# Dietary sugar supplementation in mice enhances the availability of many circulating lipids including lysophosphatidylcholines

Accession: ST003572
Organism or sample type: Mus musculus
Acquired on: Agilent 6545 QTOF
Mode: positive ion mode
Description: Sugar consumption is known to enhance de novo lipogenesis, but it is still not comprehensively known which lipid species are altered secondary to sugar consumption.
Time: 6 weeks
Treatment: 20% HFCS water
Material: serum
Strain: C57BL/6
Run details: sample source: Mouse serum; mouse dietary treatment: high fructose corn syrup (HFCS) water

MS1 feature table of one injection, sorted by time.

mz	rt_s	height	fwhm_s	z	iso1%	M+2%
214.9	41	3.0e2	5	-	-	-
390.9	44	2.9e2	3	-	-	-
892.5	44	3.8e2	3	-	-	-
764.8	45	2.8e2	4	-	-	-
487.4	50	2.6e2	2	-	-	-
566.8	51	3.0e2	5	-	-	-
390.9	52	4.7e2	12	-	-	-
880.8	52	2.9e2	9	-	-	-
764.8	53	2.5e2	6	-	-	-
1254.7	54	3.1e2	11	-	-	-
848.5	55	2.7e2	4	-	-	-
610.8	57	3.5e2	6	-	-	-
588.8	61	4.4e2	31	-	-	-
529.4	65	3.9e2	23	-	-	-
1342.7	65	2.4e2	4	-	-	-
760.5	68	3.8e2	10	-	-	-
1452.7	71	3.2e2	5	-	-	-
804.5	71	3.0e2	3	-	-	-
1254.7	71	3.0e2	7	-	-	-
515.4	72	3.8e2	3	-	-	-
412.9	72	3.0e2	9	-	-	-
768.5	77	1.1e3	3	1	52	-
243.1	77	8.1e2	8	-	-	-
293.1	77	5.6e2	4	-	-	-
1347.2	77	4.5e2	3	-	-	-
441.3	77	3.6e2	3	-	-	-
322.1	77	6.0e2	3	-	-	-
193.1	77	5.9e2	10	-	-	-
1100.3	78	7.3e2	5	1	58	-
1501.2	78	3.4e2	3	-	-	-
361.3	78	7.4e2	5	-	-	-
1153.4	78	5.5e2	4	-	-	-
233.1	79	1.1e3	5	-	-	-
325.1	79	8.9e2	4	-	-	-
342.1	79	4.6e2	2	-	-	-
225.1	79	4.4e2	4	-	-	-
199.0	79	3.8e2	3	-	-	-
282.1	79	3.4e2	5	-	-	-
585.4	79	2.8e2	3	-	-	-
165.1	79	8.4e2	2	-	-	-
208.1	80	7.0e2	3	-	-	-
199.1	80	5.5e2	5	-	-	-
179.1	80	4.9e2	4	-	-	-
158.1	80	4.9e2	3	-	-	-
150.1	80	4.7e2	3	-	-	-
169.1	80	1.1e3	3	-	-	-
171.1	80	9.8e2	3	-	-	-
207.1	80	7.8e2	3	-	-	-
302.2	80	6.1e2	6	-	-	-
170.0	80	6.1e2	5	-	-	-
229.1	80	5.7e2	3	-	-	-
222.2	80	4.5e2	2	-	-	-
209.1	80	4.5e2	3	-	-	-
235.2	80	4.4e2	5	-	-	-
215.1	80	4.2e2	2	-	-	-
222.1	80	4.0e2	9	-	-	-
191.1	81	1.6e3	6	-	-	-
247.1	81	1.3e3	2	-	-	-
290.2	81	8.7e2	4	-	-	-
196.1	81	8.6e2	6	-	-	-
182.1	81	5.2e2	9	-	-	-
198.1	81	5.2e2	2	-	-	-
309.2	81	5.1e2	7	-	-	-
231.1	81	4.5e2	5	-	-	-
252.2	81	3.8e2	9	-	-	-
172.1	81	3.5e2	4	-	-	-
218.1	81	1.8e3	5	-	-	-
167.1	81	1.3e3	3	-	-	-
153.1	81	1.1e3	4	-	-	-
241.2	81	8.8e2	4	-	-	-
404.2	81	8.7e2	5	-	-	-
169.1	81	8.3e2	3	-	-	-
176.1	81	8.1e2	4	-	-	-
170.1	81	8.0e2	3	-	-	-
534.3	81	7.9e2	5	-	-	-
181.1	81	7.4e2	7	-	-	-
168.1	81	7.2e2	5	-	-	-
219.1	81	6.9e2	6	-	-	-
198.1	81	6.8e2	3	-	-	-
199.1	81	6.8e2	3	-	-	-
318.2	81	6.7e2	2	-	-	-
210.2	81	6.2e2	11	-	-	-
181.1	81	5.9e2	10	-	-	-
341.1	81	5.8e2	5	-	-	-
784.5	81	5.4e2	5	-	-	-
189.1	81	5.4e2	20	-	-	-
251.1	81	5.3e2	9	-	-	-
246.2	81	5.2e2	3	-	-	-
262.2	81	4.8e2	3	-	-	-
212.1	81	4.8e2	8	-	-	-
157.1	81	4.6e2	4	-	-	-
264.2	81	4.3e2	2	-	-	-
189.1	81	4.2e2	5	-	-	-
200.1	81	4.1e2	10	-	-	-
260.1	81	3.8e2	2	-	-	-
265.1	81	3.6e2	3	-	-	-
238.2	81	3.4e2	4	-	-	-
256.2	81	3.2e2	2	-	-	-
214.1	81	3.2e2	2	-	-	-
220.1	81	3.1e2	5	-	-	-
228.1	81	3.0e2	5	-	-	-
360.2	81	2.4e2	4	-	-	-
185.1	82	1.6e3	5	1	21	-
164.1	82	1.1e3	6	-	-	-
183.1	82	9.7e2	4	-	-	-
446.3	82	8.9e2	6	-	-	-
599.4	82	8.7e2	4	-	-	-
182.1	82	8.7e2	5	-	-	-
203.2	82	8.3e2	2	-	-	-
159.1	82	8.0e2	5	-	-	-
174.1	82	7.8e2	5	-	-	-
156.1	82	7.7e2	4	-	-	-
197.1	82	7.4e2	7	-	-	-
740.5	82	7.3e2	7	1	43	-
276.1	82	6.8e2	2	-	-	-
207.1	82	6.7e2	9	-	-	-
209.1	82	6.5e2	3	-	-	-
578.3	82	6.3e2	6	-	-	-
174.1	82	6.1e2	7	-	-	-
253.1	82	6.0e2	6	-	-	-
190.1	82	5.8e2	5	-	-	-
221.1	82	5.6e2	8	-	-	-
172.1	82	5.5e2	2	-	-	-
187.1	82	5.1e2	8	-	-	-
236.1	82	5.0e2	8	-	-	-
189.1	82	5.0e2	7	-	-	-
215.1	82	5.0e2	7	-	-	-
216.2	82	4.5e2	4	-	-	-
159.1	82	3.9e2	6	-	-	-
292.2	82	3.7e2	7	-	-	-
200.1	82	3.5e2	5	-	-	-
201.1	82	3.4e2	4	-	-	-
321.2	82	3.4e2	4	-	-	-
229.2	82	1.8e3	6	1	17	-
154.1	82	1.5e3	2	-	-	-
169.1	82	1.4e3	4	-	-	-
152.1	82	1.3e3	6	-	-	-
235.2	82	1.2e3	2	-	-	-
407.2	82	1.1e3	5	-	-	-
155.2	82	1.1e3	3	-	-	-
179.1	82	9.7e2	5	-	-	-
165.1	82	9.6e2	6	-	-	-
297.1	82	8.6e2	4	-	-	-
171.1	82	8.5e2	6	-	-	-
490.3	82	7.8e2	7	-	-	-
451.2	82	7.4e2	5	-	-	-
226.2	82	5.6e2	7	-	-	-
175.1	82	5.3e2	10	-	-	-
198.2	82	5.1e2	4	-	-	-
196.1	82	5.0e2	10	-	-	-
210.1	82	4.5e2	5	-	-	-
224.1	82	4.4e2	6	-	-	-
173.1	82	4.3e2	3	-	-	-
213.1	82	4.3e2	5	-	-	-
423.3	82	4.0e2	5	-	-	-
760.5	82	3.9e2	11	-	-	-
370.7	82	3.9e2	3	-	-	-
216.2	82	3.8e2	3	-	-	-
157.1	82	3.5e2	3	-	-	-
227.1	82	3.0e2	2	-	-	-
211.1	82	2.7e2	3	-	-	-
235.2	83	1.8e3	4	-	-	-
151.1	83	1.6e3	7	-	-	-
167.1	83	1.4e3	7	-	-	-
226.1	83	1.1e3	3	-	-	-
358.2	83	8.6e2	6	-	-	-
153.1	83	8.5e2	13	-	-	-
203.0	83	7.2e2	6	-	-	-
180.1	83	6.8e2	9	-	-	-
150.1	83	6.5e2	6	-	-	-
302.2	83	6.3e2	3	-	-	-
201.1	83	4.7e2	6	-	-	-
221.1	83	4.6e2	8	-	-	-
167.1	83	4.5e2	5	-	-	-
237.2	83	4.2e2	5	-	-	-
250.2	83	4.2e2	6	-	-	-
666.4	83	4.1e2	4	-	-	-
547.3	83	3.9e2	6	-	-	-
243.1	83	3.8e2	5	-	-	-
191.1	83	3.4e2	6	-	-	-
253.2	83	3.4e2	4	-	-	-
848.5	83	3.1e2	13	-	-	-
242.1	83	1.6e3	5	1	24	-
246.2	83	9.3e2	5	-	-	-
402.2	83	9.2e2	6	-	-	-
184.1	83	7.6e2	4	-	-	-
151.1	83	7.2e2	8	-	-	-
262.2	83	5.9e2	7	-	-	-
638.4	83	5.8e2	5	-	-	-
181.2	83	5.8e2	5	-	-	-
197.2	83	5.8e2	7	-	-	-
495.2	83	5.5e2	5	-	-	-
220.1	83	5.1e2	9	-	-	-
384.2	83	4.6e2	6	-	-	-
188.1	83	4.6e2	4	-	-	-
599.4	83	4.5e2	2	-	-	-
445.3	83	4.0e2	4	-	-	-
425.2	83	3.9e2	3	-	-	-
583.3	83	3.8e2	3	-	-	-
473.2	83	3.7e2	3	-	-	-
190.1	83	3.7e2	5	-	-	-
234.1	83	3.4e2	7	-	-	-
533.3	83	3.0e2	3	-	-	-
373.2	83	2.9e2	5	-	-	-
259.2	83	2.9e2	4	-	-	-
166.1	84	1.6e3	6	-	-	-
214.1	84	1.3e3	3	-	-	-
177.1	84	1.3e3	6	-	-	-
232.2	84	1.3e3	3	-	-	-
696.4	84	1.1e3	7	1	48	-
152.1	84	1.0e3	6	-	-	-
297.2	84	9.2e2	4	-	-	-
506.3	84	8.2e2	7	1	35	-
213.1	84	6.9e2	7	-	-	-
503.3	84	6.8e2	6	1	52	-
385.2	84	6.0e2	3	-	-	-
341.2	84	5.6e2	3	-	-	-
622.4	84	4.9e2	5	-	-	-
701.4	84	4.8e2	4	-	-	-
253.1	84	4.3e2	15	-	-	-
745.4	84	3.7e2	3	-	-	-
254.2	84	3.6e2	4	-	-	-
429.2	84	3.4e2	2	-	-	-
828.5	84	3.3e2	5	-	-	-
450.2	84	3.1e2	3	-	-	-
613.3	84	1.4e3	4	1	26	-
150.1	84	1.2e3	6	-	-	-
195.2	84	1.1e3	7	-	-	-
155.2	84	9.4e2	4	-	-	-
218.1	84	9.3e2	5	-	-	-
362.2	84	6.4e2	5	-	-	-
213.2	84	5.2e2	4	-	-	-
225.2	84	3.4e2	7	-	-	-
234.2	84	3.3e2	5	-	-	-
462.3	85	7.3e2	7	-	-	-
183.1	85	5.9e2	8	-	-	-
511.3	85	5.0e2	5	-	-	-
206.2	85	4.6e2	5	-	-	-
555.3	85	4.4e2	5	-	-	-
209.1	85	4.0e2	14	-	-	-
406.2	85	4.0e2	4	-	-	-
184.1	85	3.9e2	5	-	-	-
539.3	85	3.8e2	4	-	-	-
179.2	85	3.6e2	5	-	-	-
459.3	85	1.2e3	6	1	37	-
423.2	85	9.3e2	5	-	-	-
467.3	85	7.8e2	6	-	-	-
657.4	85	7.7e2	5	-	-	-
418.3	85	7.5e2	6	-	-	-
430.9	85	6.0e2	4	-	-	-
314.2	85	5.9e2	5	-	-	-
594.4	85	5.4e2	7	-	-	-
222.2	85	5.1e2	7	-	-	-
340.2	85	5.0e2	7	-	-	-
155.1	85	4.8e2	11	-	-	-
178.1	85	4.3e2	10	-	-	-
702.9	85	3.9e2	2	-	-	-
168.1	85	3.8e2	10	-	-	-
208.2	85	3.8e2	4	-	-	-
237.2	85	3.7e2	3	-	-	-
892.5	85	3.1e2	4	-	-	-
173.1	85	2.6e2	2	-	-	-
227.0	86	1.7e3	4	-	-	-
379.2	86	1.5e3	5	-	-	-
335.2	86	1.5e3	4	1	22	-
188.1	86	7.9e2	8	-	-	-
768.5	86	7.7e2	3	-	-	-
550.3	86	6.7e2	7	-	-	-
225.2	86	5.7e2	7	-	-	-
566.9	86	4.3e2	2	-	-	-
526.9	86	4.2e2	4	-	-	-
220.1	86	4.1e2	7	-	-	-
230.1	86	1.4e3	5	-	-	-
374.2	86	6.9e2	6	-	-	-
499.4	86	3.5e2	4	-	-	-
291.1	87	1.4e3	6	-	-	-
385.3	87	1.1e3	3	-	-	-
236.2	87	1.0e3	8	-	-	-
453.2	87	1.0e3	4	1	33	-
245.1	87	9.9e2	3	-	-	-
170.1	87	9.1e2	6	-	-	-
156.1	87	9.0e2	3	-	-	-
172.1	87	6.2e2	7	-	-	-
240.1	87	5.7e2	3	-	-	-
271.0	87	5.5e2	2	-	-	-
541.3	87	4.4e2	3	-	-	-
363.2	87	4.2e2	3	-	-	-
186.1	87	4.2e2	2	-	-	-
296.2	87	3.5e2	6	-	-	-
177.1	87	1.8e3	4	-	-	-
155.1	87	1.8e3	3	-	-	-
216.1	87	1.5e3	3	-	-	-
190.1	87	1.5e3	4	-	-	-
497.2	87	6.0e2	5	-	-	-
260.2	87	5.9e2	6	-	-	-
474.3	87	3.3e2	2	-	-	-
245.1	88	1.3e3	3	-	-	-
402.3	88	9.7e2	4	-	-	-
372.2	88	8.0e2	9	-	-	-
446.3	88	7.0e2	7	-	-	-
416.3	88	6.3e2	8	-	-	-
490.3	88	5.7e2	7	-	-	-
333.1	88	4.6e2	5	-	-	-
534.3	88	4.4e2	4	-	-	-
230.2	88	4.2e2	3	-	-	-
184.2	88	3.9e2	8	-	-	-
347.2	88	3.7e2	2	-	-	-
156.0	88	7.9e2	5	-	-	-
233.1	88	6.2e2	5	-	-	-
386.2	88	5.6e2	9	-	-	-
267.1	88	5.2e2	9	-	-	-
307.2	88	4.4e2	5	-	-	-
354.9	88	3.2e2	2	-	-	-
277.1	89	1.8e3	5	-	-	-
297.2	89	8.3e2	6	-	-	-
289.1	89	7.7e2	5	-	-	-
233.2	89	7.1e2	3	-	-	-
275.1	89	6.2e2	8	-	-	-
188.2	89	3.1e2	4	-	-	-
358.2	89	1.1e3	5	-	-	-
242.9	89	1.1e3	8	-	-	-
264.9	89	7.7e2	6	-	-	-
231.1	89	6.3e2	6	-	-	-
342.2	89	3.6e2	5	-	-	-
303.1	90	5.0e2	3	-	-	-
253.2	90	5.5e2	8	-	-	-
314.2	91	6.4e2	6	-	-	-
462.8	91	5.7e2	9	-	-	-
416.3	91	2.7e2	5	-	-	-
203.1	91	1.3e3	6	-	-	-
300.7	91	1.0e3	4	-	-	-
301.2	91	4.2e2	2	-	-	-
193.1	92	1.2e3	4	-	-	-
434.8	92	7.0e2	3	-	-	-
330.2	92	6.3e2	5	-	-	-
250.2	92	4.8e2	9	-	-	-
391.8	92	4.7e2	3	-	-	-
513.4	92	1.7e3	4	1	43	-
1051.7	92	6.0e2	4	1	59	-
638.8	92	5.6e2	13	-	-	-
384.2	92	5.4e2	7	-	-	-
202.1	92	4.4e2	5	-	-	-
567.4	92	4.4e2	2	-	-	-
660.8	92	4.1e2	5	-	-	-
347.2	92	3.5e2	4	-	-	-
474.3	92	3.5e2	2	-	-	-
302.2	92	3.2e2	4	-	-	-
153.1	93	1.3e3	5	-	-	-
440.9	93	8.8e2	12	-	-	-
340.2	93	7.0e2	4	-	-	-
236.2	93	6.5e2	7	-	-	-
289.2	93	5.5e2	7	-	-	-
246.2	93	5.2e2	5	-	-	-
186.2	93	5.0e2	2	-	-	-
356.2	93	4.9e2	6	-	-	-
430.3	93	4.3e2	4	-	-	-
504.3	93	4.3e2	5	-	-	-
154.1	93	4.0e2	2	-	-	-
428.3	93	3.8e2	7	-	-	-
164.1	93	3.5e2	6	-	-	-
416.3	93	3.5e2	2	-	-	-
225.1	93	3.5e2	3	-	-	-
273.1	93	2.7e2	4	-	-	-
351.2	93	1.3e3	5	-	-	-
170.1	93	6.4e2	6	-	-	-
334.7	93	4.7e2	3	-	-	-
312.2	93	4.1e2	5	-	-	-
180.1	93	3.1e2	3	-	-	-
167.1	94	7.7e2	10	-	-	-
400.3	94	5.7e2	4	-	-	-
444.3	94	3.5e2	7	-	-	-
281.2	94	3.2e2	4	-	-	-
223.1	94	3.1e2	5	-	-	-
215.1	94	1.3e3	4	-	-	-
351.6	94	1.0e3	4	-	-	-
192.2	94	8.4e2	4	-	-	-
576.4	94	5.5e2	6	-	-	-
351.9	94	3.2e2	2	-	-	-
250.2	95	6.7e2	9	-	-	-
335.2	95	3.5e2	3	-	-	-
205.1	95	2.8e2	3	-	-	-
206.2	95	8.7e2	4	-	-	-
287.1	95	5.9e2	14	-	-	-
848.5	95	3.4e2	7	-	-	-
237.0	95	3.1e2	7	-	-	-
181.2	96	6.6e2	2	-	-	-
179.1	96	4.8e2	2	-	-	-
670.4	96	4.6e2	4	-	-	-
814.8	96	4.3e2	10	-	-	-
243.2	96	3.3e2	4	-	-	-
212.1	96	3.3e2	4	-	-	-
151.1	96	3.2e2	7	-	-	-
166.1	96	1.7e3	7	-	-	-
197.1	96	7.3e2	7	-	-	-
202.2	96	5.3e2	9	-	-	-
175.1	96	5.2e2	9	-	-	-
320.2	96	4.6e2	4	-	-	-
716.4	96	3.1e2	3	-	-	-
269.1	96	2.7e2	4	-	-	-
152.1	96	2.7e2	3	-	-	-
